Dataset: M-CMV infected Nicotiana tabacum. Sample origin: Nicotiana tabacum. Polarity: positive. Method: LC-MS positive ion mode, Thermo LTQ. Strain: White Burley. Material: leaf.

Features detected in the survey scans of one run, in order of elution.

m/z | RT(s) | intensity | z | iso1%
323.0 | 81 | 5.9e4 | - | -
312.2 | 81 | 3.1e4 | 1 | 31
477.1 | 81 | 1.8e4 | 1 | 28
175.2 | 81 | 1.5e4 | - | -
317.2 | 81 | 1.3e4 | - | -
377.8 | 81 | 1.2e4 | - | -
463.3 | 81 | 1.1e4 | - | -
794.1 | 81 | 3.3e4 | - | -
208.2 | 81 | 2.6e4 | - | -
232.2 | 81 | 2.2e4 | - | -
416.0 | 81 | 2.1e4 | 1 | 44
270.2 | 81 | 1.9e4 | - | -
259.2 | 81 | 1.3e4 | - | -
269.3 | 81 | 1.2e4 | - | -
318.1 | 81 | 1.2e4 | - | -
331.0 | 81 | 1.1e4 | - | -
424.1 | 81 | 1.0e4 | - | -
609.4 | 81 | 1.0e4 | - | -
464.0 | 82 | 2.3e4 | 1 | 27
189.1 | 82 | 2.1e4 | - | -
82.8 | 82 | 1.9e4 | - | -
470.1 | 82 | 1.5e4 | - | -
440.4 | 82 | 1.2e4 | - | -
366.3 | 82 | 1.1e4 | - | -
610.3 | 82 | 9.9e3 | - | -
316.3 | 82 | 9.7e3 | - | -
209.2 | 82 | 2.6e4 | - | -
357.3 | 82 | 2.2e4 | 1 | 33
375.1 | 82 | 1.3e4 | - | -
142.1 | 83 | 3.5e4 | - | -
95.8 | 83 | 3.3e4 | - | -
278.5 | 83 | 2.0e4 | - | -
238.2 | 83 | 1.0e4 | - | -
198.1 | 83 | 5.8e4 | - | -
488.9 | 83 | 5.4e4 | 1 | 25
267.1 | 83 | 3.7e4 | - | -
190.0 | 83 | 2.6e4 | - | -
113.1 | 83 | 2.0e4 | - | -
306.3 | 83 | 1.7e4 | - | -
262.0 | 83 | 1.3e4 | - | -
286.2 | 83 | 1.2e4 | - | -
174.1 | 83 | 2.1e4 | - | -
375.8 | 83 | 1.4e4 | - | -
441.0 | 84 | 5.3e4 | 1 | 24
193.0 | 84 | 2.4e4 | - | -
236.0 | 84 | 2.4e4 | - | -
248.0 | 84 | 1.4e4 | - | -
156.1 | 84 | 1.3e4 | - | -
242.2 | 84 | 1.1e4 | - | -
299.3 | 84 | 9.8e3 | - | -
261.2 | 85 | 4.5e4 | - | -
260.3 | 85 | 3.2e4 | - | -
330.1 | 85 | 2.8e4 | - | -
241.2 | 85 | 2.5e4 | - | -
499.0 | 85 | 1.8e4 | 1 | 10
323.2 | 85 | 1.4e4 | - | -
338.0 | 85 | 1.2e4 | - | -
239.1 | 85 | 9.8e3 | - | -
119.0 | 85 | 1.5e4 | - | -
219.2 | 85 | 1.5e4 | - | -
141.1 | 85 | 9.6e3 | - | -
95.5 | 86 | 2.9e4 | - | -
221.1 | 86 | 2.2e4 | - | -
300.2 | 87 | 2.2e4 | - | -
85.0 | 87 | 2.0e4 | - | -
303.4 | 87 | 1.5e4 | - | -
296.2 | 87 | 1.4e4 | - | -
301.2 | 87 | 1.3e4 | - | -
188.1 | 87 | 4.5e4 | - | -
226.1 | 87 | 3.0e4 | - | -
290.1 | 87 | 2.3e4 | - | -
332.3 | 87 | 1.2e4 | - | -
204.2 | 87 | 5.7e4 | - | -
232.1 | 87 | 1.5e4 | - | -
319.1 | 87 | 1.5e4 | - | -
304.1 | 88 | 5.1e4 | - | -
410.0 | 88 | 2.1e4 | 1 | 43
400.1 | 88 | 9.8e3 | - | -
263.0 | 88 | 2.2e4 | - | -
298.1 | 88 | 1.4e4 | - | -
233.3 | 88 | 1.3e4 | - | -
627.8 | 88 | 9.6e3 | - | -
435.3 | 89 | 1.4e4 | - | -
254.1 | 89 | 1.1e4 | - | -
212.1 | 89 | 1.4e4 | - | -
195.9 | 90 | 5.2e4 | - | -
259.2 | 90 | 2.0e4 | - | -
273.2 | 90 | 1.5e4 | - | -
475.6 | 90 | 1.2e4 | - | -
237.2 | 90 | 1.0e4 | - | -
284.2 | 90 | 1.2e4 | - | -
385.3 | 90 | 1.2e4 | - | -
249.1 | 90 | 1.0e4 | - | -
267.2 | 90 | 2.5e4 | - | -
333.4 | 90 | 1.8e4 | - | -
207.2 | 90 | 1.6e4 | - | -
289.2 | 90 | 1.1e4 | - | -
412.9 | 91 | 5.9e4 | 1 | 23
89.1 | 91 | 4.7e4 | - | -
356.3 | 91 | 2.7e4 | 1 | 17
219.0 | 91 | 2.1e4 | - | -
588.4 | 91 | 1.4e4 | - | -
445.2 | 91 | 1.4e4 | - | -
218.1 | 91 | 1.3e4 | - | -
369.2 | 91 | 1.3e4 | - | -
524.8 | 91 | 1.1e4 | - | -
456.3 | 91 | 1.1e4 | - | -
591.2 | 91 | 1.9e4 | - | -
371.2 | 91 | 1.9e4 | - | -
587.2 | 91 | 1.7e4 | - | -
82.8 | 91 | 2.3e4 | - | -
367.3 | 91 | 1.8e4 | - | -
589.6 | 91 | 1.6e4 | - | -
475.4 | 91 | 1.1e4 | - | -
339.6 | 91 | 1.1e4 | - | -
457.3 | 91 | 1.1e4 | - | -
421.2 | 91 | 9.7e3 | - | -
434.0 | 91 | 9.6e3 | - | -
387.1 | 92 | 3.8e4 | 1 | 20
275.3 | 92 | 2.8e4 | - | -
337.2 | 92 | 2.0e4 | - | -
346.1 | 92 | 1.7e4 | 1 | 31
368.2 | 92 | 1.3e4 | - | -
360.3 | 92 | 1.1e4 | - | -
307.3 | 92 | 1.1e4 | - | -
86.1 | 92 | 1.0e4 | - | -
479.3 | 92 | 1.0e4 | - | -
349.3 | 92 | 1.0e4 | - | -
265.3 | 92 | 1.3e4 | - | -
305.1 | 93 | 2.6e4 | - | -
262.3 | 93 | 1.0e4 | - | -
229.2 | 93 | 2.6e4 | - | -
567.1 | 93 | 2.0e4 | 1 | 23
306.2 | 93 | 1.9e4 | - | -
451.1 | 93 | 1.4e4 | - | -
323.2 | 93 | 9.7e3 | - | -
680.1 | 94 | 3.6e4 | - | -
314.2 | 94 | 2.6e4 | - | -
375.3 | 94 | 1.8e4 | 1 | 28
269.2 | 94 | 1.8e4 | - | -
127.1 | 94 | 1.6e4 | - | -
515.6 | 94 | 1.5e4 | 1 | 54
446.1 | 94 | 1.3e4 | 1 | 48
302.2 | 94 | 1.8e4 | - | -
246.1 | 94 | 1.3e4 | - | -
394.1 | 94 | 9.7e3 | - | -
319.3 | 95 | 1.6e4 | - | -
440.8 | 95 | 1.6e4 | 1 | 36
261.3 | 95 | 1.2e4 | - | -
301.3 | 95 | 1.1e4 | - | -
80.2 | 95 | 9.5e3 | - | -
294.1 | 95 | 2.0e4 | - | -
259.2 | 95 | 1.5e4 | - | -
295.2 | 95 | 1.2e4 | - | -
239.1 | 95 | 1.1e4 | - | -
122.1 | 96 | 5.9e4 | - | -
152.1 | 96 | 3.4e4 | - | -
210.1 | 96 | 2.8e4 | - | -
240.1 | 96 | 1.2e4 | - | -
281.2 | 96 | 1.0e4 | - | -
146.1 | 96 | 1.9e4 | - | -
232.1 | 96 | 1.0e4 | - | -
328.2 | 97 | 1.4e4 | - | -
240.2 | 97 | 3.4e4 | - | -
474.4 | 98 | 3.0e4 | 1 | 31
303.4 | 98 | 2.6e4 | - | -
298.2 | 98 | 1.0e4 | - | -
226.1 | 98 | 1.4e4 | - | -
262.3 | 99 | 3.4e4 | 1 | 27
245.2 | 99 | 9.7e3 | - | -
230.1 | 99 | 2.5e4 | - | -
191.1 | 99 | 1.3e4 | - | -
267.2 | 99 | 1.1e4 | - | -
216.2 | 100 | 1.3e4 | - | -
441.1 | 100 | 1.2e4 | - | -
275.3 | 100 | 3.4e4 | 1 | 22
320.1 | 100 | 3.1e4 | 1 | 16
156.2 | 100 | 1.3e4 | - | -
160.3 | 101 | 2.3e4 | - | -
100.0 | 101 | 3.3e4 | - | -
162.1 | 101 | 1.7e4 | - | -
211.0 | 101 | 1.6e4 | - | -
213.1 | 101 | 1.4e4 | - | -
328.2 | 102 | 5.4e4 | 1 | 22
189.1 | 102 | 1.7e4 | - | -
333.3 | 102 | 1.1e4 | - | -
284.2 | 102 | 2.5e4 | 1 | 32
326.2 | 102 | 1.2e4 | - | -
238.1 | 103 | 1.7e4 | - | -
177.1 | 103 | 1.2e4 | - | -
322.2 | 103 | 2.1e4 | - | -
316.3 | 103 | 9.8e3 | - | -
320.1 | 104 | 4.5e4 | - | -
317.2 | 104 | 3.3e4 | - | -
358.3 | 104 | 3.0e4 | - | -
138.1 | 104 | 2.7e4 | - | -
325.2 | 104 | 1.8e4 | - | -
372.2 | 104 | 1.4e4 | - | -
267.3 | 104 | 1.2e4 | - | -
335.3 | 104 | 4.4e4 | 1 | 21
400.3 | 104 | 3.7e4 | 1 | 23
134.1 | 104 | 1.8e4 | - | -
243.3 | 105 | 3.5e4 | - | -
383.2 | 105 | 3.0e4 | 1 | 29
330.3 | 105 | 1.8e4 | - | -
444.4 | 105 | 1.6e4 | - | -
485.5 | 105 | 1.1e4 | 1 | 50
392.1 | 105 | 1.5e4 | - | -
443.3 | 105 | 1.4e4 | - | -
224.1 | 105 | 1.2e4 | - | -
321.3 | 106 | 1.9e4 | - | -
275.2 | 106 | 5.2e4 | 1 | 15
209.2 | 106 | 3.5e4 | - | -
262.1 | 106 | 2.5e4 | - | -
128.1 | 107 | 2.8e4 | - | -
298.2 | 107 | 2.7e4 | - | -
286.3 | 107 | 2.6e4 | - | -
365.2 | 107 | 1.9e4 | - | -
308.3 | 107 | 1.5e4 | - | -
527.3 | 107 | 1.4e4 | - | -
306.2 | 107 | 1.1e4 | - | -
114.1 | 107 | 2.6e4 | - | -
237.0 | 107 | 5.9e4 | - | -
281.2 | 107 | 2.6e4 | - | -
236.3 | 107 | 2.3e4 | - | -
318.2 | 107 | 2.0e4 | - | -
241.2 | 108 | 9.9e3 | - | -
461.0 | 109 | 5.8e4 | 1 | 24
242.1 | 109 | 5.3e4 | - | -
492.1 | 109 | 2.0e4 | 1 | 46
319.1 | 109 | 1.8e4 | - | -
320.1 | 109 | 1.0e4 | - | -
309.2 | 109 | 1.0e4 | - | -
190.1 | 109 | 2.0e4 | - | -
328.2 | 109 | 1.1e4 | - | -
335.3 | 109 | 1.0e4 | - | -
125.1 | 110 | 1.2e4 | - | -
389.2 | 110 | 1.0e4 | - | -
219.3 | 110 | 2.4e4 | - | -
464.3 | 110 | 1.2e4 | - | -
374.2 | 111 | 2.0e4 | 1 | 25
162.2 | 111 | 1.8e4 | - | -
119.0 | 111 | 1.2e4 | - | -
364.1 | 112 | 2.9e4 | - | -
282.2 | 112 | 2.6e4 | - | -
369.2 | 112 | 9.8e3 | - | -
298.2 | 113 | 5.1e4 | 1 | 16
302.3 | 113 | 4.5e4 | - | -
481.4 | 113 | 3.2e4 | 1 | 21
382.2 | 113 | 1.3e4 | - | -
258.1 | 113 | 1.1e4 | - | -
522.2 | 113 | 1.0e4 | - | -
452.2 | 113 | 4.8e4 | 1 | 38
454.2 | 113 | 3.1e4 | 1 | 36
451.2 | 113 | 2.8e4 | - | -
521.3 | 113 | 2.3e4 | 1 | 33
247.0 | 113 | 2.3e4 | - | -
446.0 | 113 | 1.0e4 | - | -
747.4 | 113 | 9.9e3 | - | -
537.2 | 113 | 9.8e3 | - | -
370.3 | 113 | 5.8e4 | - | -
195.2 | 113 | 4.6e4 | - | -
457.4 | 113 | 2.8e4 | 1 | 28
194.2 | 113 | 2.8e4 | - | -
365.2 | 113 | 1.7e4 | - | -
450.2 | 113 | 1.7e4 | - | -
246.1 | 113 | 1.4e4 | - | -
519.2 | 113 | 1.0e4 | - | -
520.2 | 113 | 9.8e3 | - | -
563.4 | 113 | 9.7e3 | - | -
343.1 | 114 | 4.2e4 | - | -
170.2 | 114 | 2.5e4 | - | -
342.2 | 114 | 2.2e4 | - | -
338.2 | 114 | 1.3e4 | - | -
257.2 | 114 | 1.1e4 | - | -
256.2 | 114 | 1.0e4 | - | -
339.0 | 114 | 2.7e4 | 1 | 34
337.1 | 114 | 2.1e4 | - | -
245.0 | 114 | 1.9e4 | - | -
262.1 | 114 | 1.6e4 | - | -
336.2 | 114 | 1.1e4 | - | -
330.2 | 115 | 2.7e4 | - | -
427.1 | 115 | 2.1e4 | 1 | 33
714.0 | 115 | 1.9e4 | - | -
250.0 | 115 | 1.5e4 | - | -
556.0 | 115 | 1.1e4 | - | -
311.2 | 115 | 1.0e4 | - | -
353.2 | 115 | 9.7e3 | - | -
444.0 | 115 | 5.5e4 | 1 | 24
435.1 | 115 | 3.1e4 | 1 | 25
239.0 | 115 | 2.4e4 | - | -
297.0 | 115 | 1.9e4 | - | -
430.1 | 115 | 1.5e4 | - | -
120.1 | 115 | 1.3e4 | - | -
352.3 | 115 | 1.1e4 | - | -
418.1 | 115 | 1.4e4 | - | -
249.1 | 115 | 1.3e4 | - | -
392.2 | 115 | 1.3e4 | - | -
208.2 | 115 | 1.3e4 | - | -
269.6 | 115 | 1.0e4 | - | -
225.2 | 116 | 3.5e4 | - | -
289.2 | 116 | 2.3e4 | - | -
165.1 | 116 | 1.8e4 | - | -
275.2 | 116 | 1.6e4 | - | -
227.2 | 116 | 1.2e4 | - | -
215.1 | 116 | 1.2e4 | - | -
350.2 | 116 | 1.1e4 | - | -
226.2 | 116 | 1.0e4 | - | -
219.1 | 116 | 3.9e4 | - | -
270.1 | 116 | 3.4e4 | 1 | 26
284.1 | 116 | 3.4e4 | 1 | 25
449.3 | 116 | 1.9e4 | - | -
298.2 | 116 | 1.9e4 | - | -
354.2 | 116 | 1.4e4 | - | -
237.1 | 117 | 2.8e4 | - | -
221.1 | 117 | 2.6e4 | - | -
246.2 | 117 | 1.8e4 | - | -
243.1 | 117 | 5.4e4 | - | -
206.1 | 117 | 2.7e4 | - | -
407.9 | 117 | 1.5e4 | - | -
365.9 | 117 | 1.0e4 | - | -
105.1 | 118 | 3.7e4 | - | -
388.1 | 118 | 3.0e4 | - | -
364.9 | 118 | 1.1e4 | - | -
512.1 | 118 | 1.0e4 | 1 | 21
374.2 | 118 | 3.5e4 | 1 | 42
361.2 | 118 | 2.8e4 | 1 | 25
270.1 | 118 | 2.4e4 | - | -
408.2 | 118 | 1.3e4 | - | -
399.6 | 118 | 1.3e4 | - | -
260.3 | 118 | 1.2e4 | - | -
386.2 | 119 | 1.3e4 | - | -
379.3 | 119 | 2.0e4 | 1 | 16
350.1 | 119 | 1.9e4 | - | -
385.0 | 119 | 1.4e4 | - | -
483.4 | 119 | 1.3e4 | 1 | 26
121.1 | 120 | 1.1e4 | - | -
194.1 | 120 | 3.0e4 | - | -
355.2 | 120 | 1.5e4 | 1 | 27
203.1 | 121 | 4.7e4 | - | -
328.3 | 121 | 1.5e4 | - | -
347.4 | 121 | 3.7e4 | - | -
353.3 | 121 | 2.6e4 | 1 | 24
449.3 | 122 | 2.7e4 | 1 | 29
178.2 | 122 | 2.2e4 | - | -
379.1 | 122 | 9.7e3 | - | -
309.3 | 122 | 1.9e4 | - | -
189.1 | 122 | 1.9e4 | - | -
233.2 | 122 | 1.2e4 | - | -
217.1 | 123 | 3.0e4 | - | -
175.1 | 123 | 1.5e4 | - | -
306.3 | 123 | 1.4e4 | - | -
398.3 | 123 | 2.4e4 | - | -
140.1 | 123 | 2.1e4 | - | -
344.2 | 123 | 1.0e4 | - | -
268.2 | 123 | 1.1e4 | - | -
261.2 | 124 | 1.4e4 | - | -
335.2 | 124 | 1.3e4 | - | -
340.1 | 124 | 1.0e4 | - | -
218.1 | 125 | 3.1e4 | - | -
318.2 | 125 | 1.6e4 | - | -
80.2 | 125 | 1.2e4 | - | -
293.3 | 125 | 2.2e4 | - | -
265.2 | 125 | 1.3e4 | - | -
240.1 | 125 | 9.7e3 | - | -
385.1 | 126 | 3.2e4 | - | -
341.2 | 126 | 1.3e4 | - | -
257.1 | 126 | 2.3e4 | - | -
355.2 | 126 | 2.2e4 | 1 | 26
310.1 | 126 | 1.6e4 | - | -
460.4 | 126 | 1.1e4 | - | -
238.2 | 126 | 1.0e4 | - | -
166.2 | 126 | 4.4e4 | - | -
337.3 | 126 | 1.6e4 | - | -
445.3 | 126 | 1.2e4 | - | -
347.3 | 127 | 1.2e4 | - | -
296.2 | 127 | 4.0e4 | 1 | 23
384.2 | 127 | 1.3e4 | - | -
282.1 | 127 | 1.1e4 | - | -
155.1 | 128 | 3.7e4 | - | -
247.1 | 128 | 1.7e4 | - | -
404.4 | 128 | 1.4e4 | - | -
298.2 | 128 | 1.3e4 | - | -
382.2 | 128 | 1.1e4 | - | -
332.2 | 129 | 4.7e4 | 1 | 24
364.3 | 129 | 4.4e4 | 1 | 22
342.1 | 129 | 2.4e4 | - | -
359.2 | 129 | 2.0e4 | 1 | 34
358.5 | 129 | 1.1e4 | - | -
409.3 | 129 | 4.6e4 | 1 | 22
252.1 | 129 | 4.3e4 | - | -
212.1 | 129 | 4.1e4 | - | -
229.1 | 129 | 3.4e4 | - | -
235.1 | 129 | 1.6e4 | - | -
230.1 | 129 | 1.3e4 | - | -
284.1 | 129 | 1.2e4 | - | -
253.2 | 130 | 2.6e4 | - | -
234.1 | 130 | 2.4e4 | - | -
148.1 | 130 | 1.9e4 | - | -
228.2 | 130 | 1.3e4 | - | -
